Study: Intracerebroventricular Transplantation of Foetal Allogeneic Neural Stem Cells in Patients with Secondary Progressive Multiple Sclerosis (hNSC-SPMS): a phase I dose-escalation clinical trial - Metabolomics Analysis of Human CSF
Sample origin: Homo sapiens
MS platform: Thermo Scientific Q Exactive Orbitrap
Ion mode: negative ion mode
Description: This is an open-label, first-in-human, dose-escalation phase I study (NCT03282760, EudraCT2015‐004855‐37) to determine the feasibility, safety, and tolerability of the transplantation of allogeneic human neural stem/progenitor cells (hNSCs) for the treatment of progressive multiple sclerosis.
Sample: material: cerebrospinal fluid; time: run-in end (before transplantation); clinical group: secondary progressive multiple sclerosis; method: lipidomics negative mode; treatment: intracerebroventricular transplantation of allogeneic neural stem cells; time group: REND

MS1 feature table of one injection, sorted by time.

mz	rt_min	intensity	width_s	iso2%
739.001	0.39	5.9e5	6	-
614.987	0.39	4.0e5	7	-
532.983	0.39	3.9e5	7	-
821.004	0.39	3.3e5	6	-
696.990	0.39	2.5e5	6	-
225.007	0.39	2.0e5	10	-
426.936	0.39	2.0e5	8	-
306.937	0.39	1.9e5	8	-
656.915	0.39	1.6e5	5	-
778.993	0.39	1.6e5	5	-
344.933	0.39	1.5e5	7	-
672.972	0.39	1.4e5	6	-
680.958	0.39	1.4e5	6	-
762.963	0.39	1.3e5	5	-
738.918	0.39	1.2e5	5	-
328.985	0.41	1.1e6	7	-
246.981	0.41	7.3e5	9	-
450.980	0.41	2.9e5	7	-
368.977	0.41	2.5e5	7	-
286.974	0.41	1.9e5	7	-
590.968	0.41	1.7e5	6	-
508.965	0.41	1.3e5	6	-
598.955	0.41	1.2e5	6	-
227.041	0.41	1.3e5	6	-
261.099	0.43	3.5e5	15	-
447.035	0.43	1.5e5	14	15
365.032	0.44	1.7e5	17	-
218.024	0.44	2.1e5	7	33
241.039	0.52	1.9e5	8	-
165.040	0.53	4.0e6	10	7
149.009	0.53	2.5e6	11	7
166.040	0.53	4.1e5	10	-
150.008	0.53	2.7e5	10	4
283.029	0.55	2.7e5	32	-
150.066	0.68	1.1e5	45	-
178.098	0.74	1.6e5	64	-
223.376	1.10	3.9e5	4	10
239.445	1.10	1.2e5	4	-
222.683	1.11	3.4e5	2	-
137.071	1.11	1.3e5	3	-
223.379	1.13	1.1e5	2	-
222.679	1.13	2.8e5	4	-
222.679	1.20	1.4e5	3	-
449.150	1.24	4.6e5	6	4
269.131	1.24	2.4e5	6	-
223.375	1.30	2.3e5	3	-
223.375	1.36	3.7e5	6	11
222.678	1.36	2.9e5	2	8
239.445	1.36	1.2e5	6	-
202.026	1.37	3.5e5	107	-
203.023	1.37	4.6e5	113	-
222.683	1.37	2.4e5	2	-
317.037	1.39	5.8e5	6	-
298.046	1.41	2.2e5	17	-
218.006	1.41	1.1e5	106	-
297.047	1.42	1.2e6	16	-
473.218	1.43	2.2e6	5	5
285.065	1.43	1.6e5	7	-
158.974	1.43	1.5e5	12	-
222.684	1.45	2.3e5	3	-
223.028	1.47	1.1e8	7	-
239.059	1.47	4.2e7	8	-
224.028	1.47	1.9e7	6	5
225.025	1.47	1.2e7	7	3
241.056	1.47	4.5e6	8	3
235.974	1.47	5.4e5	115	-
321.050	1.47	2.0e5	6	29
438.825	1.47	1.4e5	7	-
321.062	1.47	1.2e5	6	-
240.059	1.47	5.6e6	8	6
299.044	1.47	1.6e5	17	-
445.200	1.53	4.5e6	4	4
431.184	1.53	3.9e5	5	-
385.179	1.53	3.4e5	4	-
355.168	1.53	3.4e5	4	-
421.155	1.53	7.9e5	6	30
448.174	1.53	3.0e5	5	-
222.679	1.54	2.3e5	4	-
374.245	1.55	3.5e5	5	-
225.007	1.60	2.0e5	27	-
141.016	1.63	2.4e5	51	-
300.043	1.67	1.3e5	5	-
313.079	1.68	9.5e6	5	14
297.047	1.68	7.9e6	5	-
298.047	1.68	1.6e6	5	-
299.044	1.68	1.1e6	5	-
224.032	1.68	1.2e5	17	-
331.053	1.70	1.3e5	6	17
473.218	1.75	2.8e6	5	5
236.971	1.78	1.6e5	106	-
299.081	1.79	5.2e6	6	-
300.080	1.79	7.5e5	5	5
301.078	1.79	5.2e5	5	6
167.019	1.79	2.6e5	6	-
285.065	1.79	2.1e5	5	-
209.030	1.79	1.2e5	6	-
381.071	1.79	1.2e5	5	21
445.200	1.86	5.7e6	5	4
421.156	1.86	9.2e5	6	31
431.184	1.86	5.2e5	6	4
355.168	1.86	4.2e5	5	3
385.179	1.86	4.1e5	5	-
448.174	1.86	3.3e5	6	4
265.148	1.86	1.1e5	13	-
297.153	1.90	1.1e5	17	-
371.066	1.92	5.7e5	13	-
359.048	1.92	1.5e5	7	13
164.818	1.97	1.8e5	3	-
167.019	1.97	1.8e5	4	-
150.988	1.97	1.6e5	4	-
165.040	1.98	2.6e7	4	7
149.008	1.98	2.0e7	4	7
166.040	1.98	2.8e6	4	4
150.008	1.98	2.1e6	3	4
209.067	1.98	8.1e5	4	7
165.261	1.98	1.9e5	3	-
423.074	1.98	1.9e5	3	48
372.066	1.98	1.7e5	13	-
339.200	1.98	1.7e5	6	-
164.821	1.98	1.4e5	2	-
469.088	1.98	1.3e5	3	-
389.877	1.99	1.3e5	4	-
389.077	2.00	2.8e7	3	18
449.098	2.00	1.7e6	3	19
425.053	2.00	1.2e6	3	47
435.082	2.00	7.5e5	3	18
317.037	2.00	6.7e5	3	-
449.044	2.00	5.0e5	3	18
393.069	2.00	3.0e5	3	47
452.072	2.00	2.8e5	4	18
671.100	2.00	2.7e5	3	41
471.080	2.00	2.5e5	3	19
599.060	2.00	2.2e5	3	-
433.066	2.00	2.0e5	4	-
521.083	2.00	1.6e5	3	28
377.004	2.00	1.2e5	3	18
318.036	2.01	1.4e5	3	-
300.043	2.02	1.9e5	6	-
313.079	2.02	1.4e7	7	13
297.047	2.02	1.1e7	6	-
298.047	2.02	2.3e6	6	-
299.044	2.02	1.6e6	6	-
316.075	2.02	2.7e5	6	-
311.169	2.03	3.9e5	12	5
315.058	2.03	3.5e5	7	-
205.159	2.04	3.1e5	4	-
199.170	2.12	1.4e5	37	-
325.184	2.17	3.4e5	7	5
403.092	2.18	2.5e6	4	18
361.260	2.18	1.8e5	3	-
224.027	2.21	1.6e7	4	6
222.680	2.21	3.9e5	2	-
321.050	2.21	3.1e5	3	24
238.673	2.21	1.1e5	2	-
223.028	2.22	1.1e8	4	-
239.059	2.22	3.5e7	4	-
225.025	2.22	1.2e7	4	3
240.058	2.22	4.6e6	4	6
241.056	2.22	3.5e6	4	4
373.045	2.22	2.5e6	15	16
497.093	2.22	4.7e5	4	57
223.375	2.22	3.0e5	3	-
438.825	2.22	1.4e5	4	-
282.995	2.22	1.3e5	15	-
387.098	2.27	3.3e5	5	-
433.317	2.27	1.8e5	13	-
339.200	2.29	2.1e5	6	-
431.302	2.29	2.0e5	14	-
507.085	2.29	2.5e5	4	25
165.261	2.31	3.4e5	2	-
164.818	2.31	2.6e5	4	-
240.064	2.31	2.2e5	8	-
222.679	2.31	2.1e5	3	-
165.040	2.32	4.2e7	5	7
149.008	2.32	3.1e7	5	7
166.040	2.32	4.2e6	5	4
150.008	2.32	3.2e6	5	4
209.067	2.32	1.2e6	6	7
150.988	2.32	2.9e5	5	-
423.074	2.32	2.3e5	3	-
167.019	2.32	2.2e5	11	-
469.088	2.32	1.6e5	4	-
247.044	2.32	1.4e5	4	-
210.066	2.32	1.2e5	5	-
164.821	2.33	2.0e5	4	-
389.077	2.35	4.4e7	6	18
449.044	2.35	2.4e6	3	21
449.098	2.35	2.2e6	6	20
299.027	2.35	1.2e6	44	-
435.082	2.35	1.1e6	13	18
599.060	2.35	8.9e5	4	29
317.037	2.35	8.6e5	7	-
671.100	2.35	8.2e5	3	46
521.083	2.35	5.9e5	4	26
471.080	2.35	4.8e5	6	15
393.070	2.35	4.4e5	7	-
377.004	2.35	3.8e5	3	14
300.025	2.35	2.1e5	38	-
318.036	2.35	1.7e5	6	-
359.084	2.35	1.5e5	8	-
